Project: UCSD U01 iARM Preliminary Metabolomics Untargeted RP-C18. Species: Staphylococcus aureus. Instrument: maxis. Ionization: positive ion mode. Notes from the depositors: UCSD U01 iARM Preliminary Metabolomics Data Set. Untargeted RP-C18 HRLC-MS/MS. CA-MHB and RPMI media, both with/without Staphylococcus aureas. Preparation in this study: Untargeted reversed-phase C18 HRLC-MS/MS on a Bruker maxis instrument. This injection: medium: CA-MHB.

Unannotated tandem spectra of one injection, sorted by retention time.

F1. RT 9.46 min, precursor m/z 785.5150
m/z (Th) = 87.0466 117.0905 144.0821 145.0836 195.0026 200.1195 203.1279 227.0131 229.1454 237.1669 242.2915 243.9498 256.1613 261.1704 281.2956 284.8148 285.8146 342.7744 351.0158 402.9921 410.7430 511.1058 515.4158 592.4504 593.3750 640.4001 650.4147 698.9437 736.1572 763.5756 763.6965 766.5007 782.1965 783.1929 783.5291 785.5089
relative abundance = 12 21 12 13 12 12 28 12 14 14 11 13 10 31 11 25 10 14 14 11 12 11 11 10 11 11 13 11 10 13 15 12 20 17 11 100

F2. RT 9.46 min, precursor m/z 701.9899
m/z (Th) = 99.0846 115.0757 115.1071 117.0926 157.1221 158.1274 162.0552 165.1189 175.1360 177.1180 184.8921 190.9003 199.9595 206.1397 215.1664 232.1576 318.1758 353.2301 374.0831 429.2799 430.2801 501.3109 527.3565 554.3785 575.3883 580.4396 640.9536 641.4523 651.3124 675.9377 681.4584 698.7207 698.9594 699.0496 699.1165 699.4711
relative abundance = 22 49 20 29 100 33 25 21 23 22 21 27 21 22 35 25 22 33 21 36 27 25 31 25 21 34 23 25 21 21 46 25 33 28 24 32

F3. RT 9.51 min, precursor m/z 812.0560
m/z (Th) = 87.0453 115.0756 117.0901 157.1072 175.1333 180.9026 200.1228 203.1299 229.1431 233.1752 258.1635 261.1702 319.2167 341.1922 342.1907 342.7835 359.2080 475.2858 512.1130 534.3353 535.3267 573.3576 649.4169 671.9750 705.4601 707.4539 708.4591 711.8789 749.5889 758.5140 792.5269
relative abundance = 100 27 58 14 16 11 20 72 29 11 12 32 12 21 18 15 11 11 11 14 12 15 12 11 16 14 11 12 13 11 16

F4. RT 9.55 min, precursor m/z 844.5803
m/z (Th) = 87.0514 115.0751 115.0947 117.0921 175.1328 177.1206 186.1234 194.0831 203.1314 215.1421 233.1754 243.2858 244.1765 255.1538 274.1748 283.8319 313.1961 349.2602 360.2377 389.2487 389.2990 409.2618 447.4117 487.3244 505.3405 505.7003 545.3680 603.4168 612.9914 619.4100 676.4348 699.4696 814.5273 815.0314 815.5393 844.5805
relative abundance = 10 7 7 10 24 8 22 8 7 13 18 7 9 8 7 10 9 9 8 10 8 7 7 9 8 7 8 7 7 7 7 7 10 14 7 100

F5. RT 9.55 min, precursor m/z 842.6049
m/z (Th) = 98.9818 115.0741 117.0915 157.1033 157.1308 175.1336 185.1112 186.1242 203.1257 207.0228 215.1527 219.9259 233.1732 234.1852 244.1630 263.1959 283.8420 292.2133 310.8817 314.2136 325.1494 335.1763 358.8845 360.2491 371.2511 389.2477 429.2761 446.2797 495.8075 503.3064 505.3517 506.3238 516.8385 530.8425 775.0720 815.0280
relative abundance = 23 25 100 31 29 67 25 29 25 29 32 25 56 27 30 26 25 25 27 28 24 26 25 28 24 25 27 27 23 29 38 30 27 25 30 32

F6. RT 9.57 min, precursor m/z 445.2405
m/z (Th) = 80.9473 82.9574 107.9679 121.1015 125.0178 133.9837 138.9109 139.0398 149.0250 162.9062 179.1051 202.8963 219.0218 226.1157 242.2792 242.8448 258.2719 261.0684 280.1133 282.1565 282.2434 301.0795 313.0621 316.0236 327.1743 342.1710 342.7669 354.2860 361.9489 381.3076 397.7458 399.2340 400.2354 443.3358 443.3822 445.2401
relative abundance = 9 10 10 8 10 8 10 9 8 10 8 8 9 9 8 10 8 8 11 8 8 8 8 9 9 8 8 8 8 8 8 35 16 45 17 100

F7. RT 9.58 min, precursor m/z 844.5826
m/z (Th) = 87.0419 97.0668 99.0352 101.0612 107.9679 117.0919 123.0563 138.9062 175.1341 186.1295 198.8617 233.1809 267.1256 281.6892 284.8208 299.0512 304.8232 308.8556 320.1326 388.2407 390.2590 396.9968 425.0593 448.2994 511.8567 563.0951 600.8022 629.0168 670.9500 678.4474 679.5301 733.9908 795.5419 816.0333 837.3868 844.5863
relative abundance = 16 18 17 16 20 21 22 20 40 17 19 32 18 19 26 19 20 15 16 20 16 16 21 18 22 16 17 19 17 18 16 20 16 17 16 100

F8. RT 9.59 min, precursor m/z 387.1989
m/z (Th) = 66.0609 80.9545 129.0417 167.1200 175.1473 188.8406 190.9142 203.0266 210.0486 219.0751 221.9293 231.1139 248.0906 253.1383 269.8586 280.7155 280.8159 282.2134 283.1528 283.2061 289.0434 299.1923 304.3688 319.1270 327.0845 329.1514 329.2019 339.2064 339.2430 341.1908 342.1962 359.1671 371.1554 385.1955 385.2536 387.1995
relative abundance = 6 11 6 6 6 6 5 5 7 5 11 7 8 6 5 6 7 7 9 7 5 5 7 7 6 14 10 8 9 33 7 6 6 8 45 100

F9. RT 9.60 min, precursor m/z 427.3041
m/z (Th) = 126.9815 135.0097 138.9063 140.0661 162.0553 165.1114 183.1125 184.8868 190.2172 190.9032 215.1061 253.1130 254.1451 268.9841 280.9958 284.1756 301.1382 311.1236 349.3160 363.3270 371.8643 381.2903 386.4098 389.1819 399.2975 408.1326 424.4367 425.2882 425.3586 427.3012
relative abundance = 8 8 9 5 7 7 4 14 6 7 5 7 6 7 5 4 7 5 7 4 7 6 6 4 5 5 4 7 7 100

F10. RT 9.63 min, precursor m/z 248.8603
m/z (Th) = 62.0867 70.9617 76.0413 94.8876 101.0253 107.0606 109.0738 124.0875 125.1024 126.0268 130.0667 138.9321 148.0840 149.0978 150.0509 150.0679 163.0945 165.1114 188.0916 189.1576 190.1240 206.1600 208.0768 208.1514 213.1136 231.2137
relative abundance = 7 5 6 8 11 12 6 100 8 6 7 7 5 6 7 10 5 6 8 5 6 6 6 6 8 10

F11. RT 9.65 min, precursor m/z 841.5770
m/z (Th) = 49.0320 81.9700 87.0469 102.0971 115.0752 116.0839 117.0938 145.0849 153.0536 155.1115 157.1300 162.0148 175.1329 200.1215 200.1422 203.1263 229.1450 233.1755 261.1702 264.1935 320.2253 356.2158 410.8117 417.2453 429.2922 437.1902 452.3282 533.3235 618.5115 661.4454 677.0039 708.4257 714.5234 766.6389 820.5532 821.0760
relative abundance = 22 22 100 20 41 18 53 36 22 22 30 18 29 33 23 56 24 28 30 19 18 20 19 46 30 20 18 24 22 23 18 18 19 18 34 30

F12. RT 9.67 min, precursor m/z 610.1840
m/z (Th) = 87.0470 107.9679 147.0644 149.0480 167.0526 190.9032 196.8658 221.0837 222.0878 225.0429 239.0925 240.0937 241.0966 254.1324 268.0020 268.9834 281.0510 282.2748 285.0080 286.0063 288.0101 289.0130 299.0645 300.0625 301.0598 302.0581 344.9800 355.0702 356.0675 357.0666 374.0833 400.9848 415.0349 417.0305 418.9946 419.9861
relative abundance = 12 12 14 18 37 14 11 29 11 25 99 33 20 14 12 21 16 11 51 22 11 14 69 15 18 14 22 100 57 37 14 17 20 14 25 11

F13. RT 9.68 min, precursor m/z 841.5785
m/z (Th) = 82.9501 87.0456 117.0906 145.0879 175.1383 177.1312 200.1187 203.1279 204.1271 221.0240 233.1743 234.1793 235.1568 258.1602 261.1678 291.1155 291.8350 316.2110 319.2134 342.7633 345.7250 352.8059 359.2036 374.8873 377.2513 403.7549 417.2436 418.2437 475.2875 533.3257 612.4108
relative abundance = 28 100 84 27 45 38 48 81 31 27 55 45 27 48 57 31 27 27 45 27 26 28 27 28 27 29 43 27 26 32 31

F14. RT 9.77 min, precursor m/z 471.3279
m/z (Th) = 82.9465 103.9858 119.8992 161.0547 188.9498 198.8614 213.0149 215.9495 228.1257 242.8457 258.0164 264.9823 271.1598 285.9492 291.7908 293.2017 299.1544 305.0002 330.0897 354.1140 362.7815 371.1553 377.1461 385.1673 392.1714 425.3216 429.2870 467.9123 469.3943 471.3286
relative abundance = 7 12 7 11 9 7 9 12 5 6 8 8 7 7 9 6 5 10 5 9 5 5 7 8 8 8 6 7 7 100

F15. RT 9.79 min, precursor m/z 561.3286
m/z (Th) = 82.9457 108.1270 138.8992 141.0724 141.0890 158.0966 164.9173 168.0799 196.8662 207.0944 208.8891 240.8487 255.0395 258.8153 279.0796 282.2801 282.3302 323.2131 337.1226 358.1468 371.2205 373.2109 395.3706 435.3091 473.2602 503.2879 515.3234 516.3279 518.2042 541.9705 544.1849 553.9715 558.5052 559.3805 559.5180 561.3233
relative abundance = 7 4 3 4 4 6 4 3 8 4 3 4 3 4 4 5 4 4 4 4 3 4 4 5 4 6 13 6 4 3 3 6 3 18 100 49

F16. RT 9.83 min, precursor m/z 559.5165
m/z (Th) = 96.9258 111.0172 121.1212 140.9591 162.0173 164.9478 169.1072 184.0713 198.8701 200.9866 216.9233 222.9698 230.1628 232.9890 250.1141 254.8109 258.8197 270.8684 280.2730 289.1852 305.0627 312.9952 314.9565 316.0624 322.9590 334.7251 349.1821 394.0198 456.0815 457.2727 467.5258 496.4623 506.7960 515.3179 559.5178
relative abundance = 1 1 1 1 1 1 1 1 1 1 1 1 1 1 1 1 1 1 1 1 1 1 1 1 1 1 1 1 2 1 1 1 1 2 100

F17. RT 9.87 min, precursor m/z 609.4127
m/z (Th) = 87.0459 107.9700 117.0913 157.1034 194.1718 198.1671 245.1778 255.1611 291.2159 299.3023 300.0663 305.8932 351.2197 353.9793 371.2404 440.0669 496.3296 525.3425 563.3847 574.8879 603.3996 606.4234 609.4161
relative abundance = 29 19 23 19 21 20 20 27 32 19 18 20 31 19 22 20 19 18 21 22 25 19 100

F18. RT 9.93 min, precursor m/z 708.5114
m/z (Th) = 82.9411 153.8686 158.9635 198.8603 200.9500 206.8937 218.9159 226.9496 254.8219 256.8189 279.9836 286.9888 320.8622 364.8328 439.2035 440.2083 468.3214 495.2690 496.2672 497.3132 551.3282 552.3316 553.3365 578.2292 607.3907 607.4890 608.3939 609.4046 663.3150 663.4560 664.4578 665.4532 694.4734 704.9620 706.8337 706.9288
relative abundance = 7 7 6 8 6 16 8 11 7 9 6 7 10 6 26 7 7 82 32 8 91 28 10 6 67 7 46 9 6 100 49 16 7 7 9 8
